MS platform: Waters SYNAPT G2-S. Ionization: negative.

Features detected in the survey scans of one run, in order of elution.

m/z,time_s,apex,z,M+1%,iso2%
272.095,314,9.0e2,-,-,-
425.146,314,6.4e2,-,-,-
384.934,314,5.0e2,-,-,-
415.198,314,2.8e2,-,-,-
186.929,318,4.0e2,-,-,-
102.957,318,2.9e2,-,-,-
172.991,318,2.3e2,-,-,-
161.926,318,2.2e2,-,-,-
310.931,321,5.6e2,-,-,-
207.931,321,4.9e2,-,-,-
167.918,321,3.7e2,-,-,-
149.908,321,3.1e2,-,-,-
446.902,321,3.1e2,-,-,-
254.915,321,2.4e2,-,-,-
342.872,321,1.7e2,-,-,-
316.947,326,1.1e3,-,-,-
381.119,326,8.9e2,-,-,-
143.935,326,2.6e2,-,-,-
475.837,326,1.9e2,-,-,-
101.941,330,1.0e3,-,-,-
341.158,330,4.8e2,-,-,-
429.192,330,4.3e2,-,-,-
181.087,330,4.1e2,-,-,-
357.055,330,3.4e2,-,-,-
333.129,330,2.2e2,-,-,-
289.067,334,9.8e2,-,-,-
329.871,334,2.7e2,-,-,-
371.899,334,2.5e2,-,-,-
291.884,334,2.3e2,-,-,-
171.103,334,2.3e2,-,-,-
420.841,334,2.0e2,-,-,-
179.055,334,1.6e2,-,-,-
207.102,338,5.2e2,-,-,-
339.867,338,3.6e2,-,-,-
439.890,338,2.7e2,-,-,-
423.126,343,6.4e2,-,-,-
378.917,343,4.8e2,-,-,-
469.166,343,4.2e2,-,-,-
375.165,346,9.3e2,-,-,-
194.905,346,4.6e2,-,-,-
297.044,349,7.1e2,-,-,-
386.154,349,2.3e2,-,-,-
265.106,354,1.1e3,-,-,-
145.062,354,9.4e2,-,-,-
471.183,358,1.1e3,-,-,-
435.185,358,8.5e2,-,-,-
457.171,358,4.7e2,-,-,-
493.170,358,4.7e2,-,-,-
414.217,363,1.2e3,-,-,-
531.279,363,9.9e2,-,-,-
429.138,363,9.6e2,-,-,-
309.133,363,5.6e2,-,-,-
139.113,363,5.6e2,-,-,-
499.178,363,4.1e2,-,-,-
477.169,366,1.0e3,-,-,-
459.221,366,6.8e2,-,-,-
407.228,366,5.3e2,-,-,-
285.170,371,9.7e2,-,-,-
293.149,374,1.2e3,-,-,-
271.120,374,1.0e3,-,-,-
211.097,374,1.0e3,-,-,-
245.079,374,9.0e2,-,-,-
289.105,374,8.0e2,-,-,-
463.217,374,6.8e2,-,-,-
487.216,378,1.2e3,-,-,-
473.199,378,8.2e2,-,-,-
485.202,378,7.5e2,-,-,-
199.134,378,6.3e2,-,-,-
471.221,383,1.2e3,-,-,-
213.150,383,9.6e2,-,-,-
297.170,383,7.2e2,-,-,-
501.233,383,6.6e2,-,-,-
299.146,383,4.2e2,-,-,-
531.277,386,1.2e3,-,-,-
103.004,386,1.1e3,-,-,-
401.181,386,1.1e3,-,-,-
479.153,386,9.7e2,-,-,-
257.175,386,9.7e2,-,-,-
533.293,386,8.5e2,-,-,-
295.154,386,8.4e2,-,-,-
403.196,391,1.2e3,-,-,-
417.175,391,1.1e3,-,-,-
131.035,391,1.0e3,-,-,-
376.180,391,9.7e2,-,-,-
365.196,391,7.4e2,-,-,-
392.202,391,7.0e2,-,-,-
211.134,391,6.1e2,-,-,-
301.201,391,4.9e2,-,-,-
439.232,391,4.7e2,-,-,-
387.238,395,9.7e2,-,-,-
281.175,395,8.2e2,-,-,-
467.226,395,7.9e2,-,-,-
399.126,395,7.3e2,-,-,-
467.162,395,5.4e2,-,-,-
555.278,395,4.1e2,-,-,-
315.180,400,1.2e3,-,-,-
485.237,400,1.1e3,-,-,-
581.257,400,9.4e2,-,-,-
427.232,400,5.6e2,-,-,-
498.201,400,4.7e2,-,-,-
387.200,403,1.2e3,-,-,-
435.166,403,8.2e2,-,-,-
146.961,403,5.0e2,-,-,-
554.261,403,4.4e2,-,-,-
496.156,407,1.0e3,-,-,-
389.217,407,7.9e2,-,-,-
399.201,407,6.8e2,-,-,-
519.315,407,6.5e2,-,-,-
345.138,407,5.2e2,-,-,-
353.198,411,7.7e2,-,-,-
553.262,411,5.6e2,-,-,-
441.247,411,4.3e2,-,-,-
547.179,411,3.7e2,-,-,-
507.184,411,3.7e2,-,-,-
239.129,415,1.1e3,-,-,-
401.216,415,8.1e2,-,-,-
339.180,415,7.4e2,-,-,-
246.074,415,5.3e2,-,-,-
371.243,415,3.5e2,-,-,-
405.249,420,1.2e3,-,-,-
531.220,420,9.9e2,-,-,-
351.217,420,8.2e2,-,-,-
499.251,420,7.0e2,-,-,-
489.234,420,3.4e2,-,-,-
313.202,420,2.7e2,-,-,-
341.195,423,7.5e2,-,-,-
695.358,423,6.8e2,-,-,-
487.288,423,3.8e2,-,-,-
417.247,423,3.2e2,-,-,-
491.321,428,8.4e2,-,-,-
501.267,428,8.0e2,-,-,-
447.220,428,4.7e2,-,-,-
431.262,428,4.3e2,-,-,-
543.280,428,4.1e2,-,-,-
469.277,428,4.0e2,-,-,-
539.284,432,1.1e3,-,-,-
369.227,432,7.5e2,-,-,-
489.211,432,6.3e2,-,-,-
242.943,432,5.6e2,-,-,-
443.263,432,4.2e2,-,-,-
289.884,432,3.8e2,-,-,-
134.061,432,1.9e2,-,-,-
491.225,435,1.0e3,-,-,-
503.321,435,5.2e2,-,-,-
351.163,435,3.9e2,-,-,-
347.205,440,6.4e2,-,-,-
457.244,440,6.4e2,-,-,-
481.278,440,4.9e2,-,-,-
427.157,440,4.4e2,-,-,-
457.278,440,3.5e2,-,-,-
483.258,440,2.7e2,-,-,-
471.258,443,7.9e2,-,-,-
307.153,443,5.5e2,-,-,-
432.231,443,4.7e2,-,-,-
309.171,443,4.4e2,-,-,-
395.169,443,4.3e2,-,-,-
501.232,443,3.7e2,-,-,-
393.191,448,1.0e3,-,-,-
351.180,448,5.7e2,-,-,-
459.257,448,4.3e2,-,-,-
200.880,448,2.9e2,-,-,-
187.133,448,2.3e2,-,-,-
410.861,448,1.9e2,-,-,-
209.154,452,8.3e2,-,-,-
281.175,452,3.5e2,-,-,-
373.186,456,7.3e2,-,-,-
359.206,456,6.5e2,-,-,-
425.253,456,3.7e2,-,-,-
513.306,456,2.7e2,-,-,-
465.209,460,1.2e3,-,-,-
361.164,460,6.5e2,-,-,-
473.271,460,5.9e2,-,-,-
197.154,460,4.2e2,-,-,-
196.904,460,2.7e2,-,-,-
264.582,460,2.6e2,-,-,-
257.175,463,1.2e3,-,-,-
183.012,463,2.8e2,-,-,-
100.925,463,2.3e2,-,-,-
323.189,468,4.3e2,-,-,-
166.910,468,1.7e2,-,-,-
361.222,472,1.1e3,1,22,-
433.277,472,8.6e2,-,-,-
600.224,472,3.2e2,-,-,-
441.251,476,8.8e2,-,-,-
393.170,476,6.5e2,-,-,-
326.902,476,3.1e2,-,-,-
187.098,476,2.4e2,-,-,-
194.925,476,2.1e2,-,-,-
375.237,480,7.1e2,1,26,-
289.619,480,7.0e2,-,-,-
241.181,480,3.1e2,-,-,-
489.279,480,2.1e2,-,-,-
435.205,484,7.8e2,-,-,-
485.277,484,7.0e2,-,-,-
149.994,484,1.7e2,-,-,-
159.893,484,1.5e2,-,-,-
697.363,488,4.9e2,-,-,-
199.851,488,3.2e2,-,-,-
337.207,488,3.1e2,-,-,-
251.132,488,2.6e2,-,-,-
267.143,488,2.2e2,-,-,-
148.919,488,1.8e2,-,-,-
269.129,491,2.3e2,-,-,-
266.151,496,6.5e2,-,-,-
384.936,496,6.0e2,-,-,-
529.305,496,5.4e2,-,-,-
395.246,496,1.3e2,-,-,-
311.223,500,6.3e2,-,-,-
295.136,500,3.6e2,-,-,-
229.181,504,2.5e2,-,-,-
332.921,504,2.1e2,-,-,-
118.934,504,2.1e2,-,-,-
238.835,508,2.0e2,-,-,-
473.281,512,5.8e2,1,35,-
337.202,512,4.2e2,-,-,-
101.934,512,2.6e2,-,-,-
295.227,516,4.4e2,-,-,-
194.924,516,2.4e2,-,-,-
349.206,516,2.2e2,-,-,-
752.800,519,1.7e2,-,-,-
313.236,524,6.9e2,-,-,-
150.915,524,5.5e2,-,-,-
192.929,524,5.2e2,-,-,-
321.209,524,4.8e2,-,-,-
174.864,524,2.8e2,-,-,-
267.196,524,1.7e2,-,-,-
315.253,528,1.1e3,-,-,-
343.249,528,9.7e2,-,-,-
396.891,528,6.9e2,-,-,-
311.168,532,9.2e2,-,-,-
309.173,532,7.0e2,-,-,-
255.196,532,4.0e2,-,-,-
279.163,532,4.0e2,-,-,-
277.146,532,4.0e2,-,-,-
269.212,536,7.1e2,-,-,-
257.211,536,6.2e2,-,-,-
146.923,536,4.0e2,-,-,-
330.899,536,2.5e2,-,-,-
275.026,536,2.2e2,-,-,-
231.931,536,2.0e2,-,-,-
184.877,541,1.8e2,-,-,-
323.185,544,2.3e2,-,-,-
283.227,547,7.7e2,-,-,-
298.156,547,1.9e2,-,-,-
137.023,547,1.9e2,-,-,-
111.009,547,1.2e2,-,-,-
616.827,552,2.2e2,-,-,-
121.029,552,1.7e2,-,-,-
294.830,556,4.9e2,-,-,-
421.226,556,3.1e2,-,-,-
532.863,556,2.3e2,-,-,-
784.760,556,2.1e2,-,-,-
190.928,560,8.8e2,-,-,-
171.947,560,3.9e2,-,-,-
187.942,560,3.4e2,-,-,-
530.863,560,3.1e2,-,-,-
377.271,564,8.0e2,-,-,-
154.947,564,4.7e2,-,-,-
260.915,564,4.4e2,-,-,-
462.875,564,3.7e2,-,-,-
240.911,564,3.4e2,-,-,-
646.855,564,3.1e2,-,-,-
107.050,564,3.0e2,-,-,-
442.893,569,8.4e2,-,-,-
258.915,569,8.0e2,-,-,-
328.903,569,7.2e2,-,-,-
678.798,569,6.4e2,-,-,-
104.954,569,6.0e2,-,-,-
546.835,569,5.9e2,-,-,-
656.883,569,5.2e2,-,-,-
614.822,569,5.0e2,-,-,-
195.906,569,4.6e2,-,-,-
246.038,569,3.9e2,-,-,-
165.041,569,3.7e2,-,-,-
814.677,569,3.5e2,-,-,-
353.200,569,3.2e2,-,-,-
536.803,569,2.9e2,-,-,-
836.695,569,2.8e2,-,-,-
250.965,569,2.6e2,-,-,-
250.841,569,2.3e2,-,-,-
412.863,569,1.9e2,-,-,-
394.889,572,1.2e3,-,-,-
216.853,572,8.7e2,-,-,-
118.927,572,7.8e2,-,-,-
256.846,572,7.2e2,-,-,-
766.770,572,6.4e2,-,-,-
146.939,572,6.3e2,-,-,-
782.743,572,6.2e2,-,-,-
714.751,572,5.7e2,-,-,-
510.789,572,5.4e2,-,-,-
332.843,572,5.4e2,-,-,-
184.916,572,4.8e2,-,-,-
824.810,572,4.4e2,-,-,-
682.806,572,3.8e2,-,-,-
594.753,572,3.4e2,-,-,-
836.766,572,3.2e2,-,-,-
620.767,572,1.8e2,-,-,-
848.676,572,1.4e2,-,-,-
326.903,576,8.7e2,-,-,-
630.795,576,6.6e2,-,-,-
199.851,576,5.3e2,-,-,-
102.949,576,5.3e2,-,-,-
407.186,576,4.7e2,-,-,-
181.991,576,4.7e2,-,-,-
730.729,576,4.4e2,-,-,-
824.725,576,3.5e2,-,-,-
378.275,576,3.3e2,-,-,-
694.768,576,3.3e2,-,-,-
682.818,576,3.0e2,-,-,-
339.253,576,3.0e2,-,-,-
800.707,576,3.0e2,-,-,-
360.973,576,3.0e2,-,-,-
598.847,576,2.6e2,-,-,-
462.878,576,2.6e2,-,-,-
196.905,576,1.8e2,-,-,-
642.753,576,1.7e2,-,-,-
114.934,581,1.0e3,-,-,-
306.823,581,9.7e2,3,53,-
426.833,581,7.5e2,-,-,-
290.859,581,7.3e2,-,-,-
834.754,581,4.9e2,-,-,-
374.811,581,4.9e2,-,-,-
250.144,581,4.4e2,-,-,-
400.832,581,3.5e2,-,-,-
798.799,581,3.4e2,-,-,-
746.703,581,2.9e2,-,-,-
142.996,581,2.8e2,-,-,-
392.880,581,2.6e2,-,-,-
172.957,581,2.4e2,-,-,-
544.822,581,2.4e2,-,-,-
118.933,581,2.3e2,-,-,-
512.792,581,1.9e2,-,-,-
416.804,581,1.9e2,-,-,-
410.860,584,1.1e3,-,-,-
374.905,584,8.2e2,-,-,-
442.806,584,6.2e2,-,-,-
798.712,584,5.1e2,-,-,-
321.208,584,5.0e2,-,-,-
578.865,584,4.4e2,-,-,-
177.903,584,4.1e2,-,-,-
272.882,584,3.9e2,-,-,-
100.926,584,3.5e2,-,-,-
662.735,584,3.5e2,-,-,-
212.002,584,3.1e2,-,-,-
138.910,584,3.0e2,-,-,-
474.844,584,3.0e2,-,-,-
704.726,584,3.0e2,-,-,-
179.054,584,2.7e2,-,-,-
716.745,584,2.3e2,-,-,-
284.840,584,2.0e2,-,-,-
192.912,584,2.0e2,-,-,-
239.836,589,4.2e2,-,-,-
176.895,589,4.0e2,-,-,-
830.748,589,3.9e2,-,-,-
724.867,589,3.8e2,-,-,-
272.886,589,3.5e2,-,-,-
198.865,589,3.1e2,-,-,-
128.035,589,2.8e2,-,-,-
343.874,589,2.8e2,-,-,-
712.748,589,2.8e2,-,-,-
842.692,589,2.5e2,-,-,-
316.873,589,2.4e2,-,-,-
804.750,589,2.3e2,-,-,-
736.760,589,2.3e2,-,-,-
236.841,589,2.2e2,-,-,-
664.824,589,2.1e2,-,-,-
128.928,592,9.2e2,-,-,-
478.847,592,6.9e2,-,-,-
494.819,592,6.8e2,-,-,-
510.793,592,6.6e2,-,-,-
142.929,592,4.5e2,-,-,-
264.856,592,3.3e2,-,-,-
236.960,592,2.6e2,-,-,-
101.942,592,2.0e2,-,-,-
173.083,592,1.8e2,-,-,-
358.846,597,9.8e2,-,-,-
222.840,597,9.4e2,-,-,-
212.910,597,8.6e2,-,-,-
562.807,597,6.3e2,-,-,-
578.779,597,6.1e2,-,-,-
510.881,597,5.6e2,-,-,-
736.740,597,4.6e2,-,-,-
698.781,597,4.4e2,-,-,-
383.191,597,3.5e2,-,-,-
848.729,597,3.1e2,-,-,-
688.754,597,3.0e2,-,-,-
758.815,597,3.0e2,-,-,-
578.870,597,2.8e2,-,-,-
754.724,597,2.8e2,-,-,-
338.761,597,2.8e2,-,-,-
334.918,597,2.5e2,-,-,-
469.899,597,2.4e2,-,-,-
818.776,597,2.4e2,-,-,-
197.992,597,1.6e2,-,-,-
348.890,601,9.8e2,-,-,-
312.836,601,5.3e2,-,-,-
326.904,601,5.1e2,-,-,-
584.791,601,4.0e2,-,-,-
814.693,601,3.9e2,-,-,-
662.746,601,3.2e2,-,-,-
